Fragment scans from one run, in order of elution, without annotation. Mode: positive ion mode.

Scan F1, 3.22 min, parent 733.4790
strong (>30%): 733.478
medium (5-30%): 259.119 303.147 347.171 391.197 435.224
weak (<5%): 215.093 260.129 261.137 304.147 305.167 348.173 349.190 350.198 392.201 393.213 436.233 437.240 453.320 497.346 504.812 523.268 523.290 541.371 542.396 585.400 586.410 629.443

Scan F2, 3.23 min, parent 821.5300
strong (>30%): 821.532
medium (5-30%): 303.144 347.174 391.200 435.224 479.256 523.276
weak (<5%): 215.091 217.104 259.120 261.134 304.150 305.162 348.180 349.192 392.202 393.208 436.228 437.234 438.242 480.258 481.289 497.352 524.274 585.406 611.334 629.440 673.453

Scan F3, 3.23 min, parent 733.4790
strong (>30%): 733.479
medium (5-30%): 259.118 303.145 347.173 391.200 435.225
weak (<5%): 171.068 215.094 217.107 220.917 260.120 261.135 267.112 304.149 305.161 348.177 349.187 392.204 393.215 436.234 437.249 454.335 456.666 497.343 523.267 541.377 585.393 629.435

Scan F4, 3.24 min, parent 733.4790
strong (>30%): 733.479
medium (5-30%): 259.119 303.146 347.173 391.200 435.225
weak (<5%): 215.093 217.112 260.123 261.136 303.181 304.144 305.163 348.176 349.194 392.203 393.189 393.212 425.276 436.225 437.226 453.313 497.348 523.279 524.270 542.381 585.422 629.435

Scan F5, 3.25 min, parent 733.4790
strong (>30%): 733.478
medium (5-30%): 259.118 303.147 347.175 391.198 435.224 523.280
weak (<5%): 215.092 261.134 304.149 305.153 348.179 349.180 350.203 350.222 392.204 393.216 393.321 436.228 437.233 453.240 497.347 498.352 514.029 524.286 525.300 586.425 629.433

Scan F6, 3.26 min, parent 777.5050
strong (>30%): 777.504
medium (5-30%): 259.120 303.145 347.173 391.200 435.225 479.253
weak (<5%): 215.093 217.107 260.122 261.129 304.150 305.154 348.173 349.186 392.202 393.215 436.233 437.240 480.264 481.256 497.351 541.380 629.436 673.453

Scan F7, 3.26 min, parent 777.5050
strong (>30%): 777.500
medium (5-30%): 303.146 347.170 391.197 435.223
weak (<5%): 215.099 217.106 259.118 261.136 305.164 348.174 349.187 392.202 393.215 436.231 437.237 479.252 480.255 481.263 497.353 541.372 567.306 585.403 629.432 673.441

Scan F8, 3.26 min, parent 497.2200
strong (>30%): 135.085 173.102 242.157
medium (5-30%): 92.109 107.053 111.069 124.121 131.079 156.093 167.150 172.112 174.122 189.124 203.108 208.178 209.125 220.978 229.159 233.113 235.115 243.170 244.128 285.123 302.145 367.144 391.212 437.199 438.277

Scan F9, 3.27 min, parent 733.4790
strong (>30%): 733.477
medium (5-30%): 259.120 303.147 347.171 391.198 435.227
weak (<5%): 171.068 215.092 217.106 261.136 269.108 304.154 305.166 347.215 348.172 349.186 392.203 393.213 436.223 436.397 437.234 439.221 497.362 523.285 524.270 541.380 585.388 629.431

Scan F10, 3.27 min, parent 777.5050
strong (>30%): 777.503
medium (5-30%): 259.118 303.146 347.170 391.200 435.226 479.251
weak (<5%): 215.096 260.126 261.121 261.140 304.151 305.158 348.178 349.185 392.201 393.203 436.230 437.227 480.250 481.264 497.350 523.279 541.381 567.302 585.393 586.403 673.455

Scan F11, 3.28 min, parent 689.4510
strong (>30%): 689.451
medium (5-30%): 215.093 259.120 261.132 303.146 347.171 349.185 391.196 479.249
weak (<5%): 135.083 171.064 260.125 284.154 304.148 305.168 306.157 348.174 391.256 392.207 393.214 409.288 453.317 480.249 481.246 497.352 541.379 583.382 686.853

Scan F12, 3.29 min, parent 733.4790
strong (>30%): 733.478
medium (5-30%): 259.120 303.146 347.172 391.198 435.226
weak (<5%): 215.092 217.111 261.136 304.145 305.163 306.169 348.168 349.185 392.204 393.209 436.227 437.242 497.356 523.276 541.376 585.400

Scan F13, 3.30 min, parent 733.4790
strong (>30%): 733.478
medium (5-30%): 259.119 303.145 347.170 391.198 435.225
weak (<5%): 155.067 173.081 215.094 217.106 260.126 261.133 304.150 305.160 348.175 349.188 392.202 393.216 436.227 437.238 453.326 497.352 523.274 541.373 585.396 629.431

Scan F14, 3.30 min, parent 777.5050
strong (>30%): 777.502
medium (5-30%): 303.148 347.172 391.202 435.226 479.250 523.277 567.308
weak (<5%): 215.096 259.119 259.133 261.135 304.155 348.187 349.193 393.214 394.217 480.259 481.269 495.464 497.347 524.275 525.269 541.363 567.358 568.307 571.512 585.404

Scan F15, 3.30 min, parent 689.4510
strong (>30%): 689.453
medium (5-30%): 259.121 303.146 347.173 391.199 479.256
weak (<5%): 207.127 215.089 217.109 260.128 261.135 304.150 305.164 349.192 363.253 371.095 392.203 393.216 394.203 394.219 417.304 453.324 480.270 497.357 541.383 542.396 585.401 586.407

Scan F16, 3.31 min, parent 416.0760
strong (>30%): 119.088
medium (5-30%): 91.056 116.056 120.092
weak (<5%): 88.013 100.079 103.056 104.065 117.074 134.006 135.082 148.027 149.948 151.945 210.960 228.953 266.008 267.003 387.270

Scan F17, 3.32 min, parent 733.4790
strong (>30%): 733.478
medium (5-30%): 259.120 303.148 347.170 391.198 435.225
weak (<5%): 215.090 217.108 260.118 261.135 304.150 305.159 348.177 349.182 350.190 393.214 437.236 453.327 479.258 497.355 523.279 524.305 533.273 541.372 585.416 586.397 629.434 673.450

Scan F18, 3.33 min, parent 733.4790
strong (>30%): 733.478
medium (5-30%): 259.121 303.146 347.173 391.195 435.225 479.249 523.280
weak (<5%): 173.077 215.093 261.133 299.895 304.150 305.153 348.176 349.181 349.202 391.373 392.198 393.212 436.224 437.236 453.314 481.272 497.349 524.281 525.271 673.691

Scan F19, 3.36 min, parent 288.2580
strong (>30%): 88.078 106.089
medium (5-30%): 70.068 95.089 103.058 120.084 227.206 270.250
weak (<5%): 89.082 109.108 226.220 228.208

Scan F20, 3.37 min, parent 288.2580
strong (>30%): 88.078 106.089 120.083
medium (5-30%): 70.068 95.089 103.056 227.204
weak (<5%): 77.042 81.077 89.084 91.055 93.073 107.091 112.082 228.207 270.245

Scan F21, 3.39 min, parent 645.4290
strong (>30%): 645.427
medium (5-30%): 177.062 259.121 261.137 303.148 347.174 391.201 392.202 435.225 436.236
weak (<5%): 171.060 215.095 217.105 235.122 270.211 303.176 304.133 304.152 305.161 348.179 349.173 349.186 349.198 393.215 437.250 453.321 497.340 585.391

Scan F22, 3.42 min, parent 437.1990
strong (>30%): 437.197
medium (5-30%): 91.056 158.094 181.105 186.130 202.166 219.151 224.155 232.091 276.215 303.121 303.138
weak (<5%): 69.074 72.052 97.036 116.055 119.091 124.105 144.086 157.069 205.017 210.190 228.894 233.209 245.940 265.179 301.173 323.928

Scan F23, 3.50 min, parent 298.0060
strong (>30%): 88.024 116.056
medium (5-30%): 59.990 59.998 60.996 70.070 83.065 97.070 97.094 117.048 117.057 117.075 127.027 131.920 133.085 135.077 139.131 141.074 155.082 156.146 165.107 166.071 175.099 178.089 182.916 186.126 214.091 225.161

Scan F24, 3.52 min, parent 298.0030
strong (>30%): 88.025 116.055
medium (5-30%): 78.987 90.022 94.069 98.062 107.085 109.106 117.059 130.080 157.066 159.116 183.090 187.130 208.113 218.930
weak (<5%): 118.050 128.052 133.036 134.102 135.082 151.090 152.141 158.096 186.107 199.139 200.938 208.940

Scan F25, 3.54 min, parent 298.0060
strong (>30%): 88.023 116.057
medium (5-30%): 59.991 95.092 105.076 110.057 138.980 148.034 157.090 157.931 185.088 194.913 198.123
weak (<5%): 77.034 89.031 104.049 106.900 112.085 128.062 128.150 131.071 138.079 165.984 169.107 179.125 242.084 256.092 291.989

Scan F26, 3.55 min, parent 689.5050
strong (>30%): 235.124 689.504
medium (5-30%): 110.074 162.107 236.125 262.144
weak (<5%): 81.072 162.146 166.063 207.129 217.111 261.138 553.381 621.452 671.496

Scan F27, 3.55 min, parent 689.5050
strong (>30%): 235.123 689.504
medium (5-30%): 110.074 162.107 166.065 236.126 261.140
weak (<5%): 79.055 81.078 96.094 207.126 262.149 343.217 416.250 469.283

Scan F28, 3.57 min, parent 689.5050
strong (>30%): 235.122 689.510
medium (5-30%): 81.070 110.074 207.127 236.124 262.143
weak (<5%): 107.087 109.101 154.078 162.104 166.065 208.233 229.164 261.136 343.216 416.253 564.475 565.372 671.491

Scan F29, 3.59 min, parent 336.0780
strong (>30%): 116.055 258.893
medium (5-30%): 72.051 88.023 88.034 95.062 100.081 104.046 111.062 117.067 126.990 128.980 132.083 144.083 158.100 165.981 166.991 167.990 187.115 206.184 210.102 220.101 256.883 262.898 263.996 276.899 276.926 278.903

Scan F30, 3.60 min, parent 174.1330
strong (>30%): 91.058 117.060 144.085 158.102
medium (5-30%): 77.043 88.021 93.062 96.044 102.050 103.056 115.059 118.067 120.084 127.053 128.055 129.061 130.070 131.076 131.103 132.083 134.100 135.102 141.070 142.083 143.074 143.085 157.048 159.111

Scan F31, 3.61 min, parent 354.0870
strong (>30%): 166.989 167.997 179.998 262.005
medium (5-30%): 95.016 109.016 113.025 126.989 135.017 136.024 138.960 148.024 165.981 168.998 169.993 173.031 181.006 207.990 215.995 224.025 234.010 263.005 264.001 280.019
weak (<5%): 92.051 123.012 216.990 243.989

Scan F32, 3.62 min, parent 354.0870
strong (>30%): 136.025 165.981 166.989 167.996 179.997 262.003
medium (5-30%): 95.013 109.015 113.027 126.989 135.018 148.025 168.993 173.031 181.004 207.991 216.000 263.998
weak (<5%): 85.030 124.024 162.040 169.994 182.010 201.027 224.029 243.995 263.011 280.013

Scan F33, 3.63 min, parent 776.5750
strong (>30%): 214.112 232.120 758.561 776.570
medium (5-30%): 166.091 233.128 250.134 274.132 292.139 740.549 741.553 759.555
weak (<5%): 93.072 119.089 121.108 124.078 130.087 138.101 140.103 150.091 183.120 196.091 215.111 262.138 288.159 554.371 722.536 760.580

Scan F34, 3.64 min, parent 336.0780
strong (>30%): 88.026 109.013 116.049 122.096 162.098 165.975 166.988 167.994 202.037 222.109 258.884 259.900 263.013 276.890 278.902 292.224 307.306
medium (5-30%): 72.049 95.017 96.048 113.030 128.074 131.071 143.991 161.065 195.147 211.967 331.215

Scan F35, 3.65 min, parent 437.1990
strong (>30%): 437.199
medium (5-30%): 117.076 174.131 303.125 304.117
weak (<5%): 85.039 109.109 132.958 135.086 135.106 138.071 145.084 145.972 151.127 168.102 188.949 195.113 207.154 228.891 258.093 272.695 291.206 306.173 318.242 326.808 347.223 395.132 420.174

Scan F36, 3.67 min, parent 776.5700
strong (>30%): 214.112 232.118 250.132 758.566 759.566 776.572
medium (5-30%): 95.089 100.081 112.074 130.091 149.138 154.094 168.106 178.086 196.098 219.203 261.233 274.137 292.147 740.557 741.549 760.579
weak (<5%): 110.063 123.124 135.122 226.165 233.122 250.167

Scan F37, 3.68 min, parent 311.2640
strong (>30%): 209.876 210.879 229.885
medium (5-30%): 78.035 85.104 88.023 166.078 167.953 171.103 192.144 192.875 211.877 228.886 231.837 247.903 251.904 252.903 257.163 270.998 286.925
weak (<5%): 71.932 97.063 117.070 120.019 162.076 172.114 213.142 224.065

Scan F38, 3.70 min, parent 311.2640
strong (>30%): 88.024 116.056 209.878 210.872 211.877 214.176
medium (5-30%): 60.990 67.057 87.050 89.029 103.061 117.063 159.097 159.110 166.124 174.135 192.225 210.887 210.894 213.876 214.156 214.164 226.920 226.936 227.888 229.887 247.896 297.138

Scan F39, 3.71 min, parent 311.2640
strong (>30%): 59.991 88.025 116.056 209.877 210.875 211.871
medium (5-30%): 89.021 117.061 118.049 130.067 159.109 162.019 182.101 191.866 209.897 209.977 210.892 211.058 214.161 227.890 228.890 229.883
weak (<5%): 136.933 169.103 175.135 192.143 247.908 252.896

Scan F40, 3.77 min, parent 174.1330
strong (>30%): 91.057 117.061 130.068 144.085 158.097
medium (5-30%): 77.043 79.057 89.042 90.048 93.062 102.051 103.055 106.072 115.058 116.063 118.066 121.045 131.071 132.074 132.084 142.067 143.067 143.077 145.088 157.089 159.109
weak (<5%): 126.053 127.052

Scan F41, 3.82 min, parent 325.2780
strong (>30%): 209.877 227.890
medium (5-30%): 137.996 207.881 210.885 225.883 320.137
weak (<5%): 85.099 93.069 97.107 108.916 136.122 147.113 153.077 162.045 198.935 208.882 209.759 228.890 230.092 238.159 240.111 240.186 272.075

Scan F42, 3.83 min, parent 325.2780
strong (>30%): 209.878 227.888
medium (5-30%): 91.061 228.883 245.902 246.040
weak (<5%): 81.067 95.085 95.092 113.071 120.083 149.912 170.095 188.024 192.877 200.018 210.866 210.876 210.889 216.932 225.892 226.256 227.933 228.170

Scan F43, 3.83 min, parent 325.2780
strong (>30%): 209.876 227.886
medium (5-30%): 210.881 245.897
weak (<5%): 131.068 133.066 136.024 168.086 184.197 192.876 199.934 207.880 225.165 225.898 227.960 228.893 250.896

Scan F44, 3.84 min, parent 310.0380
strong (>30%): 88.024 116.056 209.877 210.880 227.888
medium (5-30%): 59.992 192.869 198.927 211.874 228.895 245.893 250.898 268.912
weak (<5%): 89.029 90.022 117.062 121.068 134.932 143.077 174.135 194.868 212.880 217.875 227.060 268.926

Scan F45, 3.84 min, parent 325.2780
strong (>30%): 209.876 227.887
medium (5-30%): 210.883 245.896
weak (<5%): 81.071 88.020 91.049 106.069 132.075 136.020 174.136 192.875 205.907 207.873 210.963 225.871 225.884 228.875 228.900 243.901 263.913

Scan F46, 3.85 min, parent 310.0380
strong (>30%): 88.024 209.876
medium (5-30%): 116.054 210.881 211.873 227.890 250.905
weak (<5%): 59.993 91.055 117.053 137.110 149.909 174.129 212.884 228.894

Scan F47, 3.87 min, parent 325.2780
strong (>30%): 209.878 227.887
medium (5-30%): 97.083 108.022 133.068 136.021 207.874 210.882 214.093 225.889 228.887 240.085 245.898 268.077
weak (<5%): 80.029 108.064 116.054 123.903 132.061 134.060 169.060 192.873 200.934 212.162 221.123 228.793 285.078 296.075

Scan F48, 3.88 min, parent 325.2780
strong (>30%): 209.877 227.889
medium (5-30%): 108.025 133.069 135.046 136.019 169.069 207.878 210.881 245.887 268.077 296.069
weak (<5%): 108.059 134.006 134.098 177.103 184.094 198.043 198.943 205.903 225.055 271.058 285.070

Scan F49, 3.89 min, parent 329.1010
strong (>30%): 108.023 136.019 209.877 268.079 296.073
medium (5-30%): 132.061 133.067 135.047 141.076 153.021 157.063 169.069 209.166 210.874 211.076 211.876 214.061 225.153 227.887 269.062 269.085 272.075 284.305 285.078 286.090 297.075 299.042 314.082

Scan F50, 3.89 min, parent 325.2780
strong (>30%): 209.878 227.885 268.077 296.070
medium (5-30%): 108.023 133.067 135.048 136.018 207.881 210.877 213.873 240.079 245.891
weak (<5%): 97.081 103.051 132.061 133.095 188.086 197.064 198.931 212.143 228.894 240.074 240.092 271.066 279.830 282.163 314.092

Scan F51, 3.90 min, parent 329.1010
strong (>30%): 209.876 268.079
medium (5-30%): 69.073 108.024 132.061 133.067 135.048 136.017 141.074 181.070 184.093 196.057 210.874 211.870 227.885 228.887 240.078 268.042 269.077 284.070 286.092 296.074
weak (<5%): 117.037 197.060 269.094 314.088 315.086 316.193

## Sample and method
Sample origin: Bacillus velezensis and Burkholderia glumae
Acquired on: Xevo G2 Q-Tof
Preparation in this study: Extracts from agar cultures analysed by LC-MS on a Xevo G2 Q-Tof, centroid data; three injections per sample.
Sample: setting: co-culture zone, pathogen side; treatment: co-culture with B. glumae
Study: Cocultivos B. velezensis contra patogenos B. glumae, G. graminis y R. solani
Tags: coculture
MassIVE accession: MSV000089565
